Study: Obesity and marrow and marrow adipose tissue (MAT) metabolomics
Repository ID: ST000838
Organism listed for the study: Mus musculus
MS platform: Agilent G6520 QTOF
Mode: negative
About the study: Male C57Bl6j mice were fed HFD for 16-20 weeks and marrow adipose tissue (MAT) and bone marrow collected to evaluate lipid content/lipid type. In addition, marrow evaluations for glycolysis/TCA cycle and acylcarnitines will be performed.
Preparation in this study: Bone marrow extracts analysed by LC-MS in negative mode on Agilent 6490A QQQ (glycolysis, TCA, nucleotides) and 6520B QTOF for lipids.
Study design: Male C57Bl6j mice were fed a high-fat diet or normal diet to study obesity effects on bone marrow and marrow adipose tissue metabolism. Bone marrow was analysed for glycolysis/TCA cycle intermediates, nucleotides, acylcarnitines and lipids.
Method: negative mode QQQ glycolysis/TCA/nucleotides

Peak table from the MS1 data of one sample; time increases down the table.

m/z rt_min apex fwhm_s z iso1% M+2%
153.868 1.82 5.9e2 33 - - -
791.370 1.82 5.5e2 11 - - -
727.356 1.83 8.0e2 22 - - -
713.334 1.83 7.5e2 10 - - -
693.338 1.83 7.2e2 19 - - -
705.322 1.83 6.6e2 15 - - -
365.137 1.83 6.4e2 10 - - -
616.282 1.83 6.2e2 11 - - -
771.379 1.83 5.8e2 11 - - -
518.263 1.83 5.1e2 6 - - -
741.346 1.83 5.0e2 13 - - -
743.344 1.83 4.8e2 15 - - -
805.372 1.83 4.6e2 13 - - -
594.290 1.83 4.0e2 9 - - -
845.391 1.83 3.6e2 7 - - -
669.318 1.85 8.5e2 13 - - -
651.318 1.85 8.4e2 13 - - -
693.320 1.85 8.2e2 9 - - -
665.325 1.85 8.2e2 23 - - -
703.314 1.85 8.2e2 11 - - -
417.321 1.85 7.9e2 13 1 39 -
605.301 1.85 7.3e2 14 - - -
486.236 1.85 7.3e2 10 - - -
484.226 1.85 6.9e2 6 - - -
747.352 1.85 6.8e2 11 - - -
789.364 1.85 5.9e2 20 - - -
562.275 1.85 5.1e2 10 - - -
769.378 1.85 4.8e2 8 - - -
680.361 1.85 4.8e2 13 - - -
674.329 1.85 4.0e2 11 - - -
622.325 1.85 3.8e2 10 - - -
660.316 1.85 3.8e2 15 - - -
682.342 1.85 3.5e2 17 - - -
717.336 1.86 8.6e2 13 - - -
685.327 1.86 8.5e2 9 1 46 -
421.192 1.86 8.5e2 19 - - -
375.185 1.86 8.3e2 12 - - -
317.161 1.86 7.7e2 15 - - -
653.321 1.86 7.6e2 12 - - -
415.193 1.86 7.6e2 10 - - -
749.334 1.86 6.9e2 13 - - -
711.345 1.86 6.3e2 9 - - -
745.344 1.86 5.4e2 9 - - -
125.095 1.86 5.2e2 7 - - -
803.381 1.86 4.8e2 4 - - -
482.225 1.86 4.4e2 9 - - -
666.339 1.86 4.4e2 6 - - -
215.094 1.86 4.2e2 9 - - -
309.108 1.86 3.5e2 14 - - -
649.303 1.88 8.0e2 16 - - -
479.220 1.88 8.0e2 11 - - -
679.339 1.88 7.6e2 8 - - -
385.165 1.88 7.2e2 11 - - -
241.110 1.88 6.8e2 15 - - -
299.149 1.88 6.7e2 9 - - -
695.343 1.88 6.5e2 6 - - -
773.374 1.88 6.2e2 7 - - -
139.077 1.88 5.8e2 17 - - -
301.163 1.88 5.5e2 17 - - -
692.328 1.88 5.1e2 8 - - -
185.083 1.88 4.5e2 16 - - -
153.089 1.88 4.3e2 11 - - -
120.900 1.88 4.0e2 8 - - -
245.135 1.88 3.5e2 10 - - -
653.306 1.90 7.6e2 12 - - -
169.087 1.90 6.1e2 12 - - -
600.287 1.90 5.6e2 15 - - -
112.050 1.90 4.0e2 8 - - -
119.035 1.91 7.6e2 24 - - -
225.115 1.91 5.6e2 12 - - -
269.140 1.91 5.1e2 13 - - -
397.157 1.93 8.6e2 24 - - -
535.249 1.93 8.3e2 8 - - -
651.299 1.93 7.3e2 23 - - -
129.055 1.93 6.6e2 6 - - -
379.171 1.93 6.5e2 8 - - -
681.330 1.93 5.3e2 4 - - -
570.263 1.93 4.3e2 11 - - -
243.123 1.93 4.0e2 7 - - -
980.015 1.95 4.2e2 8 - - -
401.182 1.96 6.8e2 7 - - -
227.200 1.96 5.2e2 11 - - -
349.172 1.98 5.1e2 10 - - -
127.040 1.98 4.8e2 5 - - -
426.168 1.98 4.6e2 10 - - -
464.227 1.98 4.3e2 11 - - -
303.231 1.98 4.3e2 10 - - -
391.198 2.00 6.9e2 11 - - -
347.171 2.00 5.8e2 13 - - -
313.131 2.00 4.7e2 6 - - -
667.318 2.00 4.1e2 12 - - -
584.277 2.00 4.1e2 4 - - -
530.225 2.00 3.6e2 11 - - -
375.186 2.01 5.7e2 6 - - -
495.218 2.05 8.7e2 11 - - -
641.301 2.05 8.4e2 12 - - -
268.802 2.05 5.6e2 7 - - -
381.144 2.06 8.1e2 8 - - -
486.213 2.06 7.1e2 15 - - -
687.311 2.06 6.6e2 9 - - -
